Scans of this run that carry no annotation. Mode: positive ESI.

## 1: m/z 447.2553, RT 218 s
"Peak m/z","Rel. Int."
"120.077","266"
"127.085","205"
"129.098","867"
"141.098","406"
"147.108","274"
"155.075","208"
"155.109","225"
"156.096","553"
"157.100","256"
"169.131","206"
"171.107","205"
"173.121","242"
"175.110","314"
"187.099","200"
"201.116","999"
"202.117","208"
"229.107","198"
"283.168","266"

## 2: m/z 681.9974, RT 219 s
"Peak m/z","Rel. Int."
"110.069","234"
"129.100","316"
"130.062","88"
"132.079","74"
"136.072","117"
"159.089","999"
"160.092","80"
"175.117","190"
"186.120","93"
"201.081","82"
"209.099","78"
"258.107","112"
"266.119","98"
"337.192","75"
"372.201","76"
"386.176","94"
"488.272","113"
"522.308","74"

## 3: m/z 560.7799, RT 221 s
"Peak m/z","Rel. Int."
"102.055","470"
"104.053","178"
"114.053","204"
"120.080","154"
"129.101","999"
"144.101","165"
"161.128","161"
"183.148","164"
"201.125","285"
"212.137","207"
"227.066","179"
"230.151","309"
"243.095","150"
"245.076","295"
"261.087","183"
"274.211","160"
"358.121","279"
"504.355","149"

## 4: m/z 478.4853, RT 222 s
"Peak m/z","Rel. Int."
"104.052","126"
"120.080","196"
"129.102","999"
"130.105","163"
"159.113","113"
"173.093","140"
"175.089","135"
"185.092","167"
"187.108","150"
"199.106","149"
"209.089","143"
"213.087","273"
"215.139","218"
"226.117","302"
"229.117","101"
"234.144","165"
"240.132","105"
"244.128","245"

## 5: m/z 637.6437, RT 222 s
"Peak m/z","Rel. Int."
"110.070","242"
"129.102","999"
"156.073","150"
"171.110","151"
"183.113","144"
"189.086","144"
"201.122","191"
"213.084","220"
"217.079","205"
"226.118","291"
"234.142","230"
"240.130","275"
"244.128","394"
"245.078","162"
"256.128","176"
"341.182","141"
"362.236","168"
"415.166","140"

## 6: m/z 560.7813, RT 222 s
"Peak m/z","Rel. Int."
"102.054","481"
"110.072","373"
"129.101","999"
"136.074","380"
"144.100","299"
"155.080","363"
"175.116","327"
"185.097","433"
"187.108","373"
"201.122","619"
"213.085","314"
"219.080","301"
"227.070","337"
"230.151","475"
"240.136","384"
"243.097","322"
"358.126","363"
"402.303","322"

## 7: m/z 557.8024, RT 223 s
"Peak m/z","Rel. Int."
"102.056","366"
"110.069","328"
"120.080","605"
"129.102","999"
"136.074","562"
"143.121","379"
"159.090","325"
"175.118","371"
"185.092","506"
"195.073","417"
"201.124","516"
"211.138","318"
"229.118","397"
"244.087","389"
"244.123","394"
"328.116","320"
"343.162","341"
"358.217","445"

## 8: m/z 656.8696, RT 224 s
"Peak m/z","Rel. Int."
"110.071","147"
"129.102","257"
"171.149","999"
"186.086","191"
"199.143","596"
"209.102","124"
"228.133","371"
"266.159","257"
"270.179","101"
"299.170","99"
"299.208","106"
"310.174","182"
"327.201","282"
"337.196","99"
"447.232","198"
"518.271","154"
"557.801","131"
"656.873","172"

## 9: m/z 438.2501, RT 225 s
"Peak m/z","Rel. Int."
"110.071","999"
"129.102","692"
"136.084","178"
"143.117","226"
"157.096","139"
"158.091","138"
"171.112","254"
"171.149","787"
"181.108","223"
"186.087","480"
"192.075","164"
"199.143","274"
"209.103","416"
"228.134","474"
"257.123","295"
"266.160","397"
"299.169","174"
"310.176","256"

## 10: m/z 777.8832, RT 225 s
"Peak m/z","Rel. Int."
"129.103","131"
"133.060","251"
"143.117","191"
"187.071","169"
"215.101","119"
"217.080","164"
"227.066","999"
"228.068","123"
"244.092","276"
"245.076","429"
"258.108","143"
"262.106","134"
"286.103","137"
"286.139","107"
"288.117","311"
"316.113","940"
"387.150","387"
"388.154","105"

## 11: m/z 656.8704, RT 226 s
"Peak m/z","Rel. Int."
"110.070","406"
"129.100","699"
"130.048","576"
"136.075","423"
"171.113","248"
"171.148","999"
"173.092","443"
"183.074","276"
"199.144","808"
"200.140","273"
"209.102","277"
"227.100","383"
"228.133","355"
"254.146","330"
"258.118","245"
"266.158","515"
"447.231","434"
"518.267","280"

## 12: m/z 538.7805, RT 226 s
"Peak m/z","Rel. Int."
"102.054","92"
"104.053","109"
"120.080","106"
"129.102","999"
"130.085","99"
"147.112","101"
"173.090","63"
"201.087","53"
"213.086","140"
"215.138","185"
"216.133","105"
"226.118","193"
"240.133","150"
"243.132","67"
"244.128","138"
"258.150","70"
"260.196","76"
"344.124","115"

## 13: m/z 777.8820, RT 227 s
"Peak m/z","Rel. Int."
"129.102","321"
"133.061","312"
"155.080","312"
"159.076","466"
"171.109","241"
"187.069","297"
"195.113","275"
"215.101","472"
"217.079","319"
"227.065","852"
"241.081","260"
"244.092","343"
"245.080","528"
"258.108","295"
"288.123","329"
"316.113","999"
"338.136","245"
"387.148","589"

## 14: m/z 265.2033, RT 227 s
"Peak m/z","Rel. Int."
"100.078","130"
"110.095","101"
"126.089","160"
"131.085","115"
"133.099","125"
"161.096","94"
"176.141","97"
"198.157","999"
"205.163","174"
"206.172","262"
"207.161","308"
"214.168","192"
"215.177","228"
"235.173","900"
"244.179","683"
"253.193","120"
"254.195","107"
"265.207","204"

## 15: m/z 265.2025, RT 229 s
"Peak m/z","Rel. Int."
"105.069","110"
"107.086","87"
"131.083","85"
"145.101","93"
"147.116","84"
"157.103","99"
"161.130","82"
"198.155","414"
"206.172","164"
"207.161","273"
"214.167","165"
"215.179","90"
"235.172","999"
"236.182","283"
"244.179","294"
"253.190","104"
"254.196","79"
"265.203","85"

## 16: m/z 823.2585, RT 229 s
"Peak m/z","Rel. Int."
"120.080","136"
"129.102","999"
"130.106","89"
"185.093","123"
"187.073","107"
"199.109","89"
"207.113","116"
"209.090","154"
"211.074","104"
"213.087","213"
"215.140","133"
"226.118","510"
"240.131","154"
"244.129","297"
"421.161","88"
"530.193","135"
"569.254","120"
"592.306","200"

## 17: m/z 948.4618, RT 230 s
"Peak m/z","Rel. Int."
"133.061","72"
"143.116","77"
"159.076","76"
"169.097","87"
"187.071","112"
"189.086","76"
"217.081","86"
"227.065","395"
"245.076","269"
"288.118","244"
"298.101","66"
"301.150","156"
"316.113","999"
"317.115","180"
"387.150","756"
"388.152","105"
"486.219","85"
"948.470","69"

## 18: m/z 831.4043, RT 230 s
"Peak m/z","Rel. Int."
"129.101","411"
"131.117","384"
"133.060","263"
"201.086","310"
"225.122","187"
"227.064","403"
"242.150","999"
"243.154","184"
"245.077","263"
"288.119","149"
"312.119","154"
"313.187","247"
"316.113","865"
"387.151","493"
"410.238","175"
"442.228","170"
"652.325","226"
"831.402","244"

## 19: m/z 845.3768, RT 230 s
"Peak m/z","Rel. Int."
"136.076","349"
"155.083","335"
"156.076","787"
"227.126","278"
"230.075","292"
"242.147","365"
"245.078","278"
"251.148","323"
"258.108","304"
"269.159","292"
"316.110","342"
"356.187","342"
"453.222","283"
"544.272","288"
"559.214","410"
"577.223","292"
"843.452","288"
"845.376","999"

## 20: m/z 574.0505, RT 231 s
"Peak m/z","Rel. Int."
"102.055","319"
"110.071","903"
"129.103","962"
"136.074","324"
"159.089","752"
"175.115","999"
"185.091","417"
"187.068","367"
"195.083","369"
"211.135","330"
"235.116","622"
"244.135","414"
"267.107","940"
"290.174","343"
"343.208","797"
"442.272","502"
"451.190","343"
"456.250","401"

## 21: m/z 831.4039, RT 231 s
"Peak m/z","Rel. Int."
"129.101","999"
"131.118","514"
"136.075","322"
"155.083","255"
"200.102","187"
"201.087","341"
"213.085","192"
"217.085","178"
"227.066","398"
"242.148","825"
"245.078","203"
"258.107","199"
"313.186","210"
"316.114","552"
"387.148","330"
"431.142","195"
"581.287","207"
"831.409","242"

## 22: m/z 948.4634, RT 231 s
"Peak m/z","Rel. Int."
"129.101","103"
"133.063","76"
"159.076","126"
"187.068","105"
"204.096","74"
"227.065","377"
"245.075","337"
"258.107","95"
"258.144","74"
"286.136","112"
"288.118","333"
"301.148","232"
"316.112","999"
"316.156","87"
"317.117","93"
"387.151","705"
"486.220","146"
"814.369","80"

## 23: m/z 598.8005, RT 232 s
"Peak m/z","Rel. Int."
"110.072","999"
"120.080","383"
"129.103","505"
"136.075","334"
"159.079","498"
"175.116","363"
"183.111","336"
"187.070","881"
"200.139","374"
"201.123","349"
"209.104","734"
"213.086","336"
"215.136","520"
"226.153","672"
"258.107","605"
"301.186","371"
"308.166","592"
"370.170","476"

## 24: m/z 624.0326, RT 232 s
"Peak m/z","Rel. Int."
"393.969","34"
"455.986","24"
"475.991","32"
"477.988","50"
"540.005","115"
"558.015","39"
"622.029","999"
"624.033","26"

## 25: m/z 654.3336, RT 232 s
"Peak m/z","Rel. Int."
"120.077","324"
"129.100","999"
"136.076","490"
"143.079","337"
"183.110","366"
"213.082","405"
"217.084","291"
"226.156","280"
"229.091","369"
"249.119","298"
"253.117","369"
"254.126","293"
"359.197","350"
"387.232","270"
"495.668","363"
"514.242","296"
"563.276","353"
"564.289","283"

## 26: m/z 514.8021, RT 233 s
"Peak m/z","Rel. Int."
"110.072","487"
"114.055","255"
"129.102","999"
"136.062","257"
"136.076","265"
"155.082","265"
"169.131","368"
"173.085","245"
"175.118","326"
"184.113","269"
"187.104","346"
"201.122","299"
"204.133","324"
"212.098","277"
"217.082","257"
"226.158","501"
"344.198","281"
"403.267","320"

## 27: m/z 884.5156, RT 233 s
"Peak m/z","Rel. Int."
"199.143","275"
"228.132","393"
"257.123","378"
"299.175","440"
"327.204","544"
"370.208","398"
"398.232","310"
"398.274","335"
"413.208","433"
"426.268","518"
"497.306","374"
"622.039","291"
"682.385","649"
"686.369","313"
"696.400","284"
"795.475","337"
"796.473","330"
"884.520","999"

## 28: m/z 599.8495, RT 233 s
"Peak m/z","Rel. Int."
"110.070","519"
"120.080","824"
"129.103","999"
"143.120","399"
"155.080","321"
"169.133","305"
"171.114","397"
"185.090","549"
"189.087","362"
"200.140","427"
"209.103","438"
"213.084","330"
"216.093","290"
"217.080","380"
"240.133","298"
"441.203","297"
"441.266","496"
"599.849","413"

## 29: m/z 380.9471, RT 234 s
"Peak m/z","Rel. Int."
"103.056","239"
"110.070","376"
"120.080","999"
"129.101","635"
"130.064","458"
"175.087","291"
"181.129","223"
"187.144","223"
"199.108","249"
"200.136","281"
"201.121","424"
"217.097","231"
"235.107","386"
"242.185","219"
"245.162","195"
"263.104","205"
"277.172","215"
"301.190","243"

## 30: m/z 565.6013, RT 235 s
"Peak m/z","Rel. Int."
"120.081","170"
"129.101","999"
"136.073","125"
"147.113","208"
"155.082","132"
"185.091","190"
"201.120","314"
"213.086","281"
"226.117","295"
"226.154","145"
"240.133","392"
"243.130","154"
"244.127","181"
"277.119","120"
"284.122","137"
"344.123","214"
"409.212","160"
"518.289","132"

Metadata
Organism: Homo sapiens
Acquired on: maXis
Material: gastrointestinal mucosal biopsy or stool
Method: aqueous extract, maXis
Project: Human dataset
MassIVE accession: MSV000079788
